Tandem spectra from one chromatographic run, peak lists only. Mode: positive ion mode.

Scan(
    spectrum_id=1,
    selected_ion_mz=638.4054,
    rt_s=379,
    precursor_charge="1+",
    ions=[(152.0712, 100), (134.0606, 79), (638.4071, 40), (153.0747, 4), (205.1596, 3), (469.3327, 3), (135.0638, 2), (451.3210, 2), (223.1702, 2), (175.1487, 2)]
)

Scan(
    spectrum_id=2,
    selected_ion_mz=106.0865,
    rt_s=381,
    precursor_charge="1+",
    ions=[(106.0871, 100), (58.0663, 91), (89.0845, 14), (88.0766, 9), (59.0695, 2), (62.0612, 1)]
)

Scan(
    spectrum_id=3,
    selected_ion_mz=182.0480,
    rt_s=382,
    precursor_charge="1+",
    ions=[(56.0506, 100), (136.0432, 62), (182.0488, 44), (164.0708, 4), (136.0764, 4), (165.0920, 2), (137.0472, 2), (137.0964, 2), (123.0814, 2)]
)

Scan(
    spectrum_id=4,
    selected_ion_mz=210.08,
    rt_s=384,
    ions=[(210.0800, 100), (103.0398, 61), (87.0450, 46), (163.0970, 33), (89.0606, 24), (59.0503, 13), (77.0607, 12), (103.0760, 10), (104.0433, 6), (164.0994, 5)]
)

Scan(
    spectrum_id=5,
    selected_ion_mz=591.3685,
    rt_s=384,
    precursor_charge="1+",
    ions=[(591.3701, 100), (469.3333, 58), (227.1437, 40), (451.3218, 38), (223.1701, 38), (205.1596, 35), (105.0344, 27), (187.1488, 26), (423.3286, 20), (231.1389, 16)]
)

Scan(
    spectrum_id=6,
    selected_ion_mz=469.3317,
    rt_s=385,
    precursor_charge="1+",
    ions=[(469.3334, 100), (205.1597, 21), (223.1700, 19), (451.3223, 17), (231.1387, 12), (187.1488, 9), (433.3138, 7), (213.1281, 6), (175.1487, 6), (423.3277, 5)]
)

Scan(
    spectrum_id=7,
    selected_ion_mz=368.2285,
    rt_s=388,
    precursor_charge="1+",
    ions=[(275.1863, 100), (305.1967, 60), (287.1866, 19), (169.1230, 19), (143.1074, 18), (103.0398, 16), (351.2026, 12), (125.0966, 10), (276.1898, 9), (147.1025, 8)]
)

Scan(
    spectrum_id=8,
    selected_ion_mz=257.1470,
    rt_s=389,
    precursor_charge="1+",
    ions=[(140.0687, 100), (126.0668, 26), (257.1481, 17), (240.0512, 4), (141.0725, 3)]
)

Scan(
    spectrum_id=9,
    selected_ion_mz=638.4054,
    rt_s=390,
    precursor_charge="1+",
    ions=[(152.0712, 100), (134.0606, 77), (638.4077, 41), (153.0746, 4), (135.0639, 3), (205.1598, 3), (469.3299, 3), (223.1696, 2), (451.3240, 2), (187.1488, 2)]
)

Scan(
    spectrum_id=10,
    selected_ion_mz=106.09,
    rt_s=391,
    ions=[(106.0871, 100), (58.0663, 87), (89.0845, 12), (88.0767, 10), (60.0455, 3), (79.0552, 3), (91.0550, 2), (59.0696, 1), (62.0613, 1)]
)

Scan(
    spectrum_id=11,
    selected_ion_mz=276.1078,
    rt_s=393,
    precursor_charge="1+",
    ions=[(138.0555, 100), (168.0662, 32), (186.0770, 27), (126.0557, 20), (144.0661, 20), (276.1086, 9), (139.0592, 6), (169.1233, 5), (98.0610, 5), (97.1020, 4)]
)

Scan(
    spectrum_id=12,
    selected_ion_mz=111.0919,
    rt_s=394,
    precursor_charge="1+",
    ions=[(111.0924, 100), (83.0613, 19), (70.0662, 13), (82.0536, 11), (69.0710, 6), (55.0553, 3), (95.0248, 2), (93.0708, 1), (95.0611, 1), (69.0457, 1)]
)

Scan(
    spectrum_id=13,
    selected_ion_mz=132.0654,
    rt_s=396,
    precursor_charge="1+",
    ions=[(60.0455, 100), (132.0661, 34), (73.0295, 13), (114.0556, 11), (58.0662, 9), (72.0455, 8), (86.0611, 7), (68.0505, 5), (59.0740, 5), (85.0294, 4)]
)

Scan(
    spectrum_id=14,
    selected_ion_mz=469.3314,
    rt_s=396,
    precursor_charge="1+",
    ions=[(469.3333, 100), (205.1591, 24), (223.1693, 19), (451.3228, 18), (231.1386, 11), (433.3139, 6), (187.1489, 5), (213.1296, 5), (185.1334, 5), (147.1171, 5)]
)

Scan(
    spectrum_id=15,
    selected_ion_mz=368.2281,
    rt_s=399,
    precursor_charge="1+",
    ions=[(275.1861, 100), (305.1967, 54), (103.0398, 21), (143.1073, 21), (169.1229, 16), (287.1859, 15), (351.2025, 14), (103.0759, 10), (125.0967, 10), (147.1019, 10)]
)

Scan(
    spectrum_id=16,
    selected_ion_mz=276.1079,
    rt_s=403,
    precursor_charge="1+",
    ions=[(138.0555, 100), (168.0661, 36), (186.0766, 29), (144.0660, 22), (126.0555, 19), (276.1072, 12), (169.1231, 6), (139.0591, 5), (89.0607, 5), (98.0609, 5)]
)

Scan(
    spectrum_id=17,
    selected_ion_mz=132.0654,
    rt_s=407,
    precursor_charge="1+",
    ions=[(60.0455, 100), (132.0660, 39), (73.0294, 15), (114.0556, 10), (72.0454, 9), (68.0506, 6), (86.0610, 6), (85.0293, 5), (86.0973, 4), (58.0662, 3)]
)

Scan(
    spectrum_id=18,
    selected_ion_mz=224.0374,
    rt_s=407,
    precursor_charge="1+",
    ions=[(224.0382, 100), (120.0450, 44), (178.0327, 28), (69.0709, 21), (207.0690, 8), (192.0658, 5), (154.0479, 3), (118.0867, 2), (120.9959, 2), (105.0011, 2)]
)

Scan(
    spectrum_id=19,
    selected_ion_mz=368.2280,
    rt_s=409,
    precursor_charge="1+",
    ions=[(275.1860, 100), (305.1968, 61), (103.0397, 42), (169.1230, 21), (143.1071, 21), (333.1916, 18), (287.1861, 16), (351.2019, 15), (125.0965, 10), (191.0921, 10)]
)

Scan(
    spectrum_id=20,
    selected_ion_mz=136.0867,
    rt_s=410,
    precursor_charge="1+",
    ions=[(95.0612, 100), (136.0874, 47), (69.0458, 6), (109.0768, 5), (68.0504, 5), (119.0610, 4), (82.0534, 4), (96.0645, 3), (107.0612, 3)]
)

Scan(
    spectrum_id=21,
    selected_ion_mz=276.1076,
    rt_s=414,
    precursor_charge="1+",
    ions=[(138.0554, 100), (168.0658, 31), (186.0764, 28), (126.0555, 21), (144.0661, 19), (169.1230, 7), (125.0966, 6), (133.0860, 5), (97.1018, 5), (89.0606, 4)]
)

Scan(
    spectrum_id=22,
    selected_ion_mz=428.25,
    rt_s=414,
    ions=[(103.0398, 100), (141.0914, 81), (393.2122, 47), (279.1445, 23), (428.2498, 19), (191.0920, 17), (147.0656, 16), (235.1180, 13), (411.2258, 8), (133.0867, 7)]
)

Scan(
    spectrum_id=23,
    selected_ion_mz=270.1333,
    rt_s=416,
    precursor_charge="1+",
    ions=[(60.0455, 100), (270.1359, 24), (90.0558, 11), (191.0709, 7), (139.0504, 4), (111.0561, 3), (151.0764, 3), (252.1238, 2), (106.9056, 2)]
)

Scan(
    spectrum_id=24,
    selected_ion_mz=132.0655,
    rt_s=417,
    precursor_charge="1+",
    ions=[(60.0455, 100), (132.0661, 37), (73.0293, 14), (114.0555, 10), (72.0455, 9), (86.0610, 7), (68.0506, 5), (58.0662, 5), (85.0293, 4), (84.0454, 4)]
)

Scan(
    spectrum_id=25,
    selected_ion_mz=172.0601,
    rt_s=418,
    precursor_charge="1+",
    ions=[(126.0555, 100), (172.0610, 76), (128.0348, 62), (154.0503, 36), (82.0297, 16), (89.0718, 16), (100.0401, 15), (72.0454, 14), (84.0453, 11), (82.0660, 10)]
)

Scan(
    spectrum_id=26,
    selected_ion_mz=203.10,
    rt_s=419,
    ions=[(102.0921, 100), (62.0611, 35), (203.1030, 12), (103.0956, 7), (85.0659, 5)]
)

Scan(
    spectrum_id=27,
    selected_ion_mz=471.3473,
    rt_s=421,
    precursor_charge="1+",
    ions=[(471.3492, 100), (205.1592, 24), (233.1539, 22), (453.3362, 21), (223.1700, 20), (215.1434, 12), (413.3041, 7), (187.1491, 7), (435.3275, 6), (423.3268, 5)]
)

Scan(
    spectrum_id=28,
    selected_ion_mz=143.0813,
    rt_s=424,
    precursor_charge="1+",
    ions=[(143.0820, 100), (125.0715, 92), (81.0456, 37), (62.0611, 35), (95.0611, 34), (83.0864, 16), (60.0454, 15), (98.0609, 12), (55.0554, 6), (70.0662, 5)]
)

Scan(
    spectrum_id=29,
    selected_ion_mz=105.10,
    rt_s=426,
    ions=[(60.0819, 100), (58.0662, 10), (61.0852, 7), (59.0740, 3)]
)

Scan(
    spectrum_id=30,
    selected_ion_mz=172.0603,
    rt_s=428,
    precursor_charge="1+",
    ions=[(126.0556, 100), (172.0610, 70), (128.0348, 58), (154.0504, 40), (89.0718, 21), (154.0866, 18), (82.0296, 18), (100.0401, 17), (72.0454, 13), (84.0453, 11)]
)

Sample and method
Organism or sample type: Caulobacter_sp
Instrument: Q Exactive
Preparation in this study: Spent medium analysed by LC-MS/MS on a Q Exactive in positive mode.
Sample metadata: treatment: bacterial isolate incubation in plant exudates; strain: URHA0033; method: Q Exactive, positive mode, LC-MS/MS; material: spent medium
Dataset: Avena isolates exudates uptake
Tags: Avena, isolates, exudates, uptake
MassIVE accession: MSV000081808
